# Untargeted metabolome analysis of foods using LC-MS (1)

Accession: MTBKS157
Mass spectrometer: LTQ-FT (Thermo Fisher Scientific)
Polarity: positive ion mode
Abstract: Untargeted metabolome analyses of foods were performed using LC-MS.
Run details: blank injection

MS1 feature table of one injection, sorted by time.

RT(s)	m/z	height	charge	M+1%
6275	568.549	1.6e4	1	34
6275	256.264	1.4e4	1	20
6279	613.794	7.7e3	-	-
6284	690.504	9.3e3	-	-
6284	789.142	7.4e3	-	-
6285	1088.325	1.4e4	-	-
6285	613.784	9.0e3	-	-
6290	868.227	1.3e4	1	73
6290	854.212	7.0e3	1	81
6297	282.279	3.0e5	1	15
6297	594.564	1.2e5	1	32
6297	628.195	9.7e4	1	33
6297	642.211	6.5e4	1	38
6297	1073.312	1.1e4	1	88
6297	1089.325	9.9e3	-	-
6297	593.158	9.1e3	-	-
6304	325.937	3.6e4	-	-
6306	327.932	1.8e4	-	-
6306	226.012	1.1e4	-	-
6306	552.387	1.1e4	-	-
6306	394.566	1.0e4	-	-
6306	226.011	6.8e3	-	-
6307	535.837	1.9e5	1	8
6307	242.035	3.6e4	-	-
6307	533.842	3.1e4	-	-
6307	561.762	2.4e4	-	-
6307	690.500	1.7e4	-	-
6307	507.843	1.3e4	-	-
6307	424.933	1.2e4	-	-
6307	552.408	1.2e4	-	-
6307	518.835	1.1e4	2	55
6307	460.342	9.2e3	-	-
6307	517.343	8.8e3	-	-
6307	536.836	8.7e3	-	-
6307	227.983	8.7e3	-	-
6307	502.190	7.7e3	-	-
6307	403.809	7.5e3	-	-
6307	562.509	7.3e3	-	-
6307	845.072	7.3e3	-	-
6307	751.768	7.0e3	-	-
6309	494.811	1.1e5	1	5
6309	303.883	5.9e4	-	-
6309	690.515	4.2e4	-	-
6309	182.984	4.0e4	-	-
6309	182.985	3.9e4	-	-
6309	613.794	3.8e4	-	-
6309	562.949	3.4e4	-	-
6309	843.092	3.4e4	-	-
6309	517.715	3.2e4	-	-
6309	964.820	3.1e4	-	-
6309	611.738	3.1e4	-	-
6309	962.240	3.1e4	-	-
6309	614.737	2.9e4	-	-
6309	789.156	2.9e4	-	-
6309	561.193	2.8e4	-	-
6309	750.200	2.6e4	-	-
6309	552.419	2.6e4	-	-
6309	959.673	2.5e4	-	-
6309	563.832	2.5e4	-	-
6309	394.588	2.4e4	-	-
6309	673.218	2.4e4	-	-
6309	748.640	2.3e4	-	-
6309	967.414	2.3e4	-	-
6309	677.018	2.2e4	-	-
6309	1120.606	2.2e4	-	-
6309	612.644	2.2e4	-	-
6309	424.940	2.1e4	-	-
6309	560.319	2.1e4	-	-
6309	1124.107	2.1e4	-	-
6309	370.835	2.1e4	-	-
6309	1127.630	2.0e4	-	-
6309	1122.354	2.0e4	-	-
6309	747.085	2.0e4	-	-
6309	1380.980	1.9e4	-	-
6309	674.480	1.9e4	-	-
6309	519.209	1.8e4	2	57
6309	920.676	1.7e4	-	-
6309	483.070	1.6e4	-	-
6309	1125.866	1.6e4	-	-
6309	480.490	1.6e4	-	-
6309	841.122	1.6e4	-	-
6309	675.747	1.6e4	-	-
6309	613.762	1.5e4	-	-
6309	562.070	1.5e4	-	-
6309	502.200	1.5e4	-	-
6309	520.712	1.5e4	-	-
6309	560.756	1.5e4	-	-
6309	846.066	1.5e4	1	75
6309	520.336	1.4e4	2	34
6309	615.789	1.3e4	-	-
6309	1104.800	1.3e4	-	-
6309	610.565	1.3e4	-	-
6309	1353.988	1.3e4	-	-
6309	671.961	1.3e4	-	-
6309	839.160	1.2e4	-	-
6309	482.099	1.2e4	-	-
6309	966.115	1.2e4	-	-
6309	520.461	1.1e4	2	83
6309	613.689	1.1e4	-	-
6309	518.960	1.1e4	-	-
6309	481.132	1.1e4	-	-
6309	242.033	1.0e4	-	-
6309	479.849	1.0e4	-	-
6309	517.964	9.5e3	2	93
6309	450.503	9.5e3	-	-
6309	420.810	9.2e3	-	-
6309	713.564	9.1e3	-	-
6309	516.971	8.8e3	2	85
6309	1343.873	8.8e3	-	-
6309	750.984	8.7e3	-	-
6309	1348.910	8.6e3	-	-
6309	561.631	8.5e3	-	-
6309	424.946	8.5e3	-	-
6309	519.584	8.3e3	-	-
6309	611.949	8.3e3	-	-
6309	516.230	8.2e3	-	-
6309	565.604	8.0e3	-	-
6309	481.776	7.8e3	-	-
6309	670.709	7.5e3	-	-
6309	613.811	7.2e3	-	-
6309	516.724	7.0e3	-	-
6309	483.719	7.0e3	-	-
6309	559.883	7.0e3	-	-
6309	837.208	7.0e3	-	-
6309	518.088	6.8e3	2	93
6309	844.081	6.8e3	-	-
6309	840.140	6.7e3	-	-
6309	1129.399	6.6e3	-	-
6309	518.337	6.6e3	-	-
6310	637.663	3.4e4	-	-
6310	224.011	2.1e4	-	-
6310	492.816	1.7e4	-	-
6310	518.741	1.0e4	-	-
6310	635.668	8.5e3	-	-
6310	284.911	8.3e3	-	-
6310	587.687	8.2e3	-	-
6312	520.736	4.4e4	1	19
6312	690.483	1.3e4	-	-
6312	789.117	1.0e4	-	-
6313	502.209	6.6e3	-	-
6315	613.780	1.8e4	-	-
6315	552.399	1.2e4	-	-
6315	789.137	1.1e4	-	-
6315	424.926	9.2e3	-	-
6315	394.576	8.9e3	-	-
6315	502.183	6.5e3	-	-
6318	453.785	2.1e4	-	-
6319	596.636	1.4e4	-	-
6319	479.709	1.2e4	-	-
6319	471.795	1.1e4	-	-
6319	570.712	8.5e3	-	-
6319	613.770	8.0e3	-	-
6319	262.857	6.5e3	-	-
